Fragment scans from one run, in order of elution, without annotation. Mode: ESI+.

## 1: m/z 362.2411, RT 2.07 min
362.241	100

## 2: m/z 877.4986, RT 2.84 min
877.497	100

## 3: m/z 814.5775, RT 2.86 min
814.577	100

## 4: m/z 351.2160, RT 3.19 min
81.070	6
83.050	6
85.065	6
93.070	8
95.050	6
95.086	7
99.044	14
101.060	6
105.070	6
107.086	9
109.065	11
111.081	6
114.092	7
119.086	6
121.102	7
123.081	7
125.096	7
133.101	6
135.080	7
145.101	6
149.096	7
153.091	7
165.091	7
167.106	7
183.104	6
195.104	6
333.211	10
351.220	100

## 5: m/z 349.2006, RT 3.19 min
85.065	14
93.070	16
95.050	11
95.086	11
97.065	10
99.044	25
105.070	9
107.086	17
109.065	20
111.081	11
114.092	16
119.086	10
121.065	10
121.101	11
123.081	15
125.096	13
127.075	10
133.101	10
135.081	16
145.101	13
149.096	16
153.091	11
165.091	13
167.106	11
183.104	11
331.195	14
333.211	13
349.204	100

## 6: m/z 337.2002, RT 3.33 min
81.071	7
93.070	10
95.050	11
95.086	10
97.065	8
99.044	13
101.060	8
105.070	7
107.050	11
107.086	12
109.065	15
109.102	6
111.081	6
114.092	17
119.086	8
121.065	7
121.101	7
123.081	9
125.096	9
133.101	9
135.081	8
137.060	7
149.096	8
151.075	7
153.091	9
161.096	7
321.174	6
337.198	100

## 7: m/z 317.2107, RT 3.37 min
81.070	63
83.050	45
93.071	45
95.086	61
97.065	55
99.045	77
105.070	48
107.049	86
107.086	67
109.065	51
109.101	62
119.086	40
121.101	53
123.081	40
123.117	51
125.060	38
125.096	44
131.086	44
133.101	54
145.102	50
149.096	68
159.119	41
161.096	42
163.111	48
175.112	50
189.130	42
253.196	58
271.210	100

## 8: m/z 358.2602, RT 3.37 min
79.055	48
81.071	50
83.086	58
93.070	55
95.050	41
95.086	53
97.065	47
97.102	59
99.044	100
105.070	39
107.086	72
109.065	63
109.102	41
111.081	57
119.086	46
123.081	57
125.060	60
125.096	95
133.101	48
135.081	49
143.070	79
155.107	41
167.070	61
181.049	50
209.117	88
245.138	72
295.190	73
325.201	41

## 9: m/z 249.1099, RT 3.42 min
81.070	11
85.065	9
93.070	12
95.086	11
99.045	17
105.070	15
107.050	13
107.086	13
109.065	11
119.086	10
121.065	10
121.101	8
131.086	11
133.101	17
135.080	9
145.101	14
147.117	9
163.112	9
171.117	9
173.096	9
173.132	10
175.112	14
189.127	11
191.107	9
193.122	10
231.138	12
233.154	12
249.114	100

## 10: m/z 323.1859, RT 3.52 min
81.071	43
83.050	42
85.065	34
86.097	58
91.055	57
93.070	64
95.050	40
95.086	60
97.065	46
99.045	61
99.081	33
105.070	37
107.086	52
109.065	54
109.101	38
111.081	43
119.086	38
121.101	35
123.081	63
125.096	33
133.101	44
135.081	68
137.096	35
149.096	48
151.076	36
153.091	34
305.179	37
323.188	100

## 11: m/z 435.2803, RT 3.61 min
81.071	3
83.050	3
93.070	4
95.050	4
95.086	5
97.102	3
99.045	5
107.086	4
109.065	4
109.101	7
119.086	3
121.101	3
123.081	4
125.096	7
133.101	3
135.080	3
149.096	3
153.091	3
155.107	3
167.070	5
173.117	7
181.050	3
217.143	4
275.149	4
335.187	4
377.235	5
417.258	6
435.278	100

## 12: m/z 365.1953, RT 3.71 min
81.070	26
93.070	33
95.049	27
95.086	32
99.044	56
105.070	22
107.086	62
109.065	32
109.101	28
121.101	34
123.081	29
125.096	26
131.086	22
133.101	26
135.080	30
137.098	26
147.119	21
149.096	32
151.112	25
159.117	25
165.091	26
167.107	59
198.112	32
257.190	24
289.179	53
347.190	25
349.200	23
365.198	100

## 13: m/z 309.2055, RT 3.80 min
81.070	56
85.065	44
93.070	81
95.050	40
95.086	64
99.044	100
99.081	63
105.070	45
107.086	92
109.065	61
109.102	85
111.081	42
119.086	53
121.101	64
123.081	95
125.096	93
127.112	86
133.101	58
135.080	46
145.101	44
149.096	59
151.112	48
163.111	40
205.122	64
275.204	47
291.200	83
293.215	42
309.209	98

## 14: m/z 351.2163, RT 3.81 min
81.071	14
93.070	14
95.050	10
95.086	14
99.045	22
101.060	12
105.070	10
107.086	17
109.065	16
119.086	15
121.101	11
123.081	15
125.096	18
133.103	11
135.081	11
145.101	10
147.117	11
149.096	13
153.091	10
163.112	11
167.107	11
173.132	10
183.104	14
209.117	17
287.200	10
315.200	13
333.211	21
351.214	100

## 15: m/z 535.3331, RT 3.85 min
81.071	4
89.060	5
93.070	5
95.050	6
95.086	5
97.065	4
99.044	6
105.070	4
107.086	7
109.065	6
109.102	5
119.086	4
121.102	4
123.080	6
125.096	8
133.101	5
135.081	5
137.060	10
145.101	4
149.096	5
153.091	4
165.090	4
309.167	4
335.182	6
419.243	9
477.286	7
517.319	5
535.329	100

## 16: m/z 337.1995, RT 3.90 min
81.071	15
93.070	13
95.050	11
95.087	17
99.044	14
99.081	10
105.070	9
107.086	19
109.065	14
109.102	14
119.086	9
121.101	10
123.081	15
125.096	12
127.076	13
131.086	9
133.101	13
135.081	9
145.101	12
147.117	10
149.096	10
151.114	11
153.091	9
159.119	9
167.107	9
183.104	10
319.194	11
337.198	100

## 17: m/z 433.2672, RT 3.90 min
81.070	91
83.050	40
93.070	61
95.050	51
95.086	57
97.065	42
99.044	100
105.070	43
107.086	65
109.065	77
119.086	54
121.065	43
121.101	43
123.081	56
125.096	76
127.076	39
133.101	40
135.080	51
145.101	48
149.096	46
153.091	44
167.070	75
167.107	55
181.050	45
209.117	89
377.231	66
397.224	43
398.227	39

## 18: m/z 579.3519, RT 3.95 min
81.071	4
89.060	8
93.070	6
95.051	5
95.086	7
99.045	4
107.086	5
109.065	6
109.103	3
111.081	4
119.087	3
123.081	4
125.096	8
127.077	3
133.086	5
135.082	4
137.061	4
149.096	4
153.093	3
163.114	3
167.070	5
191.109	3
227.131	3
437.258	4
463.265	7
464.278	3
521.311	5
579.349	100

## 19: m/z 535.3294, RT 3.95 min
79.055	3
81.070	3
83.086	3
89.060	4
93.071	3
95.086	4
99.045	5
105.071	3
107.086	6
109.065	5
109.102	4
119.086	3
123.081	4
125.096	9
133.102	3
135.081	3
137.060	6
145.102	3
149.096	3
153.091	3
227.126	3
251.124	5
309.167	8
335.182	3
419.243	5
477.291	3
517.321	5
535.326	100

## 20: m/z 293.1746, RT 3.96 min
81.070	33
91.055	27
93.070	38
95.050	21
95.086	41
99.045	43
99.081	28
105.070	35
107.086	44
109.065	29
109.102	26
119.086	29
121.101	29
123.081	35
125.096	20
127.112	22
133.101	36
135.081	21
135.117	20
137.096	23
145.101	20
147.117	29
149.096	28
159.117	22
165.091	20
275.168	24
275.204	26
293.177	100

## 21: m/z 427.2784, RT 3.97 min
81.070	29
83.050	19
85.065	13
93.070	19
95.050	17
95.086	30
97.102	14
99.044	27
101.060	19
107.086	31
109.065	20
109.102	14
119.086	13
121.101	17
123.044	15
123.080	18
123.117	34
125.096	33
131.086	13
133.101	14
135.081	12
140.143	21
149.096	14
153.091	13
183.104	12
258.170	18
380.280	14
427.280	100

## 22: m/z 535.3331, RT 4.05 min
81.070	5
89.060	4
93.070	6
95.050	5
95.086	6
97.065	4
99.045	5
107.086	9
109.065	6
109.101	5
111.082	4
121.101	4
123.081	6
125.096	9
133.101	4
135.080	4
137.060	7
143.106	4
145.101	4
149.096	5
151.075	4
309.166	5
335.182	6
401.218	5
419.244	5
477.286	5
517.319	5
535.329	100

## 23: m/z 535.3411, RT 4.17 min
81.071	2
83.050	2
89.060	2
93.070	3
95.050	3
95.086	3
97.065	2
99.044	3
107.086	3
109.065	3
109.101	2
111.081	2
119.086	2
121.101	2
123.081	3
125.096	4
133.101	2
135.080	2
137.060	2
137.096	2
145.101	2
149.096	2
191.105	2
335.184	3
419.241	3
477.283	3
517.322	2
535.344	100

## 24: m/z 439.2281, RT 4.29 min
81.071	7
83.050	6
93.070	7
95.049	7
95.086	14
97.065	6
99.044	9
101.060	9
105.070	6
107.086	11
109.065	6
109.102	11
111.080	6
119.086	7
121.102	6
123.081	6
125.096	10
133.101	6
135.081	6
137.096	5
145.101	6
149.098	6
163.112	6
195.099	6
211.094	13
251.125	8
267.120	9
439.229	100

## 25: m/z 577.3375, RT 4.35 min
81.071	15
83.050	12
83.086	14
85.065	12
89.060	20
93.070	15
95.049	14
95.086	15
97.065	12
97.102	15
99.045	12
107.086	24
109.065	15
109.103	12
111.081	13
119.086	13
123.081	14
125.096	28
133.101	14
189.114	12
201.128	12
213.112	15
227.131	13
363.215	16
387.237	15
463.268	18
505.338	12
577.339	100

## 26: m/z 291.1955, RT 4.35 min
81.071	73
93.070	79
95.050	47
95.086	81
99.045	64
99.081	42
105.070	42
107.086	84
109.065	60
109.102	61
111.081	53
119.086	71
121.101	78
123.081	68
125.097	46
131.087	39
133.101	51
135.081	48
135.117	39
145.101	54
147.080	40
147.117	61
149.096	78
151.112	57
163.112	54
273.189	66
275.169	40
275.205	100

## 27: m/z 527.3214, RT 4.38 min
81.070	54
83.050	49
85.029	36
85.065	43
89.060	64
93.070	84
95.050	50
95.086	69
97.065	39
99.045	83
101.060	100
105.070	36
107.086	93
109.065	63
109.102	48
111.081	34
119.086	38
121.101	38
123.081	49
125.096	88
133.086	42
133.101	50
135.082	35
143.107	41
147.117	40
149.096	39
151.112	40
183.103	35

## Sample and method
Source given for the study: environmental samples
MS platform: Q Exactive
Preparation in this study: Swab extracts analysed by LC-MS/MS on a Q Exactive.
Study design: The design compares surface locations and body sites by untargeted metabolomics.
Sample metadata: material: car surface swab; area: Driver
Dataset: MS Human habitat Group 3
Keywords: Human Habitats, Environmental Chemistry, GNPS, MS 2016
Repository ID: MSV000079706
